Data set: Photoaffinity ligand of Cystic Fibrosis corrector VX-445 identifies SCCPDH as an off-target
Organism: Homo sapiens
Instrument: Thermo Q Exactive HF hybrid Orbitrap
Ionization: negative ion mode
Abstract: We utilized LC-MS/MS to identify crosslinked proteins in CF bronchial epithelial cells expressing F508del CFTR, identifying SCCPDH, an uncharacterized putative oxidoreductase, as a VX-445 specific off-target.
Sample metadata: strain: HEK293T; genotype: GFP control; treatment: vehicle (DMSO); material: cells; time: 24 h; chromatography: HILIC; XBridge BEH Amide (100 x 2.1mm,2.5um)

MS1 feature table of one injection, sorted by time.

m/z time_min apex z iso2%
170.833 4.62 3.5e4 - -
136.862 4.64 7.1e4 - -
246.015 4.64 3.2e4 - -
267.997 4.65 2.9e4 - -
256.044 4.67 3.4e4 - -
152.002 4.67 3.2e4 - -
278.026 4.67 3.8e4 - -
421.084 4.67 3.6e4 1 -
128.034 4.67 1.9e5 - -
210.038 4.67 6.1e4 - -
102.056 4.68 3.2e4 - -
277.952 4.68 2.9e4 - -
287.981 4.68 2.6e4 - -
399.102 4.68 4.7e4 1 -
144.066 4.69 1.1e5 - -
326.049 4.69 3.4e4 - -
170.045 4.69 6.8e4 - -
231.014 4.70 4.2e4 - -
71.014 4.71 3.0e4 - -
282.979 4.71 2.9e4 - -
182.990 4.72 3.8e4 - -
597.305 4.76 5.1e4 1 -
264.060 4.77 4.3e4 - -
271.062 4.78 1.2e5 1 -
373.010 4.78 4.4e4 - -
503.180 4.78 2.4e4 - -
128.996 4.78 2.8e4 - -
142.992 4.78 2.5e4 - -
78.959 4.79 2.6e4 - -
435.192 4.80 1.0e5 1 -
432.173 4.80 4.8e4 - -
152.996 4.80 4.1e4 - -
271.070 4.80 3.9e4 - -
142.050 4.80 3.8e4 - -
465.018 4.80 2.9e4 - -
204.085 4.81 4.3e4 - -
393.035 4.81 4.2e4 - -
477.205 4.81 3.1e4 - -
180.989 4.81 2.5e4 - -
92.996 4.81 1.1e5 - -
413.210 4.81 6.0e4 - -
405.016 4.81 3.6e4 - -
319.002 4.81 3.6e4 - -
162.982 4.81 2.8e4 - -
410.191 4.81 2.8e4 - -
205.095 4.81 2.7e4 - -
616.327 4.81 2.5e4 - -
207.104 4.82 1.7e5 1 -
409.217 4.82 5.3e4 1 -
571.289 4.83 7.1e4 1 -
207.107 4.83 5.5e4 - -
333.018 4.83 2.9e4 - -
415.021 4.83 2.8e4 - -
116.050 4.83 7.2e4 - -
188.998 4.83 3.0e4 - -
274.089 4.84 1.7e5 - -
147.044 4.84 6.7e4 - -
291.007 4.84 5.4e4 - -
267.010 4.84 5.3e4 - -
146.987 4.84 3.8e4 - -
128.996 4.84 3.1e4 - -
185.006 4.84 3.0e4 - -
469.029 4.84 2.8e4 - -
487.020 4.84 2.7e4 - -
144.102 4.84 2.6e4 - -
223.020 4.84 2.6e4 - -
123.901 4.84 2.5e4 - -
307.002 4.84 2.5e4 - -
129.019 4.84 1.9e5 - -
146.045 4.84 1.1e5 - -
101.024 4.84 9.9e4 - -
148.032 4.84 5.5e4 - -
144.991 4.84 5.4e4 - -
235.003 4.84 4.6e4 - -
351.005 4.84 4.4e4 - -
154.992 4.84 3.1e4 - -
194.988 4.84 3.0e4 - -
103.040 4.84 3.0e4 - -
268.110 4.84 2.8e4 - -
181.991 4.85 7.3e4 - -
355.020 4.85 4.3e4 - -
349.013 4.85 3.7e4 - -
127.000 4.85 2.7e4 - -
359.055 4.85 1.9e5 - -
154.088 4.85 1.4e5 - -
299.016 4.85 3.8e4 - -
437.023 4.85 2.9e4 - -
331.022 4.85 2.5e4 - -
232.059 4.85 6.4e4 - -
317.007 4.85 4.6e4 - -
337.029 4.85 3.0e4 - -
447.027 4.85 2.7e4 - -
184.007 4.85 2.6e4 - -
276.991 4.86 3.8e4 - -
381.019 4.86 3.1e4 - -
401.005 4.86 3.1e4 - -
342.076 4.86 3.0e4 - -
258.109 4.86 2.8e4 - -
236.999 4.86 2.7e4 - -
232.932 4.86 4.7e4 - -
387.026 4.86 3.1e4 - -
85.029 4.86 2.4e4 - -
187.941 4.87 1.0e5 - -
130.992 4.87 4.9e4 - -
323.013 4.87 4.9e4 - -
215.032 4.87 4.6e4 - -
273.017 4.87 4.4e4 - -
226.994 4.87 3.9e4 - -
119.034 4.87 3.8e4 - -
249.019 4.87 2.8e4 - -
159.007 4.87 2.4e4 - -
92.996 4.87 1.1e5 - -
209.004 4.87 4.3e4 - -
94.995 4.87 4.1e4 - -
146.965 4.87 3.9e4 - -
367.004 4.87 3.2e4 - -
305.023 4.87 3.0e4 - -
255.026 4.87 2.6e4 - -
301.012 4.87 2.5e4 - -
486.179 4.87 2.4e4 - -
259.001 4.88 5.3e4 - -
341.004 4.88 4.9e4 - -
241.010 4.88 4.8e4 - -
308.998 4.88 4.0e4 - -
352.185 4.88 3.5e4 - -
463.022 4.88 3.3e4 - -
433.011 4.88 3.1e4 - -
136.964 4.88 3.0e4 - -
286.996 4.88 2.8e4 - -
162.998 4.88 2.6e4 - -
257.099 4.88 2.5e4 - -
174.125 4.88 4.2e4 - -
199.072 4.88 2.9e4 - -
497.024 4.88 2.7e4 - -
186.998 4.88 2.6e4 - -
320.998 4.88 2.4e4 - -
176.997 4.88 4.0e4 - -
172.957 4.89 3.3e4 - -
131.009 4.89 3.0e4 - -
159.029 4.89 2.7e4 - -
240.109 4.90 2.6e5 1 -
269.055 4.90 4.2e4 - -
413.025 4.90 2.4e4 - -
445.176 4.90 2.4e4 - -
308.097 4.91 4.4e4 - -
296.073 4.91 2.8e4 - -
200.998 4.91 2.8e4 - -
455.013 4.91 2.6e4 - -
132.867 4.92 2.2e5 - -
318.052 4.92 3.0e4 - -
451.002 4.92 2.6e4 - -
162.838 4.93 6.4e4 - -
160.841 4.93 6.0e4 - -
154.061 4.94 9.0e4 - -
219.070 4.95 6.1e4 - -
198.074 4.95 2.4e4 - -
276.017 4.96 2.7e4 - -
351.009 4.98 3.0e4 - -
114.019 4.98 1.4e5 1 -
131.090 4.98 3.6e4 - -
285.000 4.99 5.8e4 - -
202.997 4.99 3.8e4 - -
495.029 4.99 2.5e4 - -
112.040 4.99 1.0e5 - -
424.990 4.99 2.6e4 - -
176.044 4.99 1.6e5 - -
131.053 4.99 4.5e4 - -
399.010 4.99 3.6e4 - -
252.994 5.00 4.5e4 - -
334.998 5.00 3.8e4 - -
220.987 5.00 4.8e4 - -
132.029 5.00 3.8e4 - -
268.963 5.01 8.5e4 - -
302.991 5.01 2.8e4 - -
114.019 5.01 1.6e5 - -
115.003 5.01 7.1e4 - -
393.053 5.01 6.6e4 - -
349.089 5.01 6.2e4 - -
188.981 5.01 4.8e4 - -
568.101 5.02 8.6e4 1 -
156.029 5.02 8.3e4 - -
175.037 5.02 5.4e4 - -
403.008 5.02 2.7e4 - -
273.966 5.03 5.3e4 - -
415.034 5.03 2.5e4 - -
174.036 5.04 8.9e4 - -
106.040 5.04 7.7e4 - -
590.083 5.04 2.5e4 - -
264.010 5.04 7.9e4 1 -
242.028 5.04 7.0e4 - -
139.050 5.04 3.0e4 - -
259.018 5.06 2.7e4 - -
106.040 5.07 5.5e4 - -
243.062 5.09 5.5e4 - -
325.065 5.09 5.8e4 - -
257.078 5.13 8.9e4 1 -
136.862 5.13 8.2e4 - -
106.040 5.13 6.0e4 - -
280.104 5.13 9.5e4 - -
430.084 5.13 6.2e4 1 -
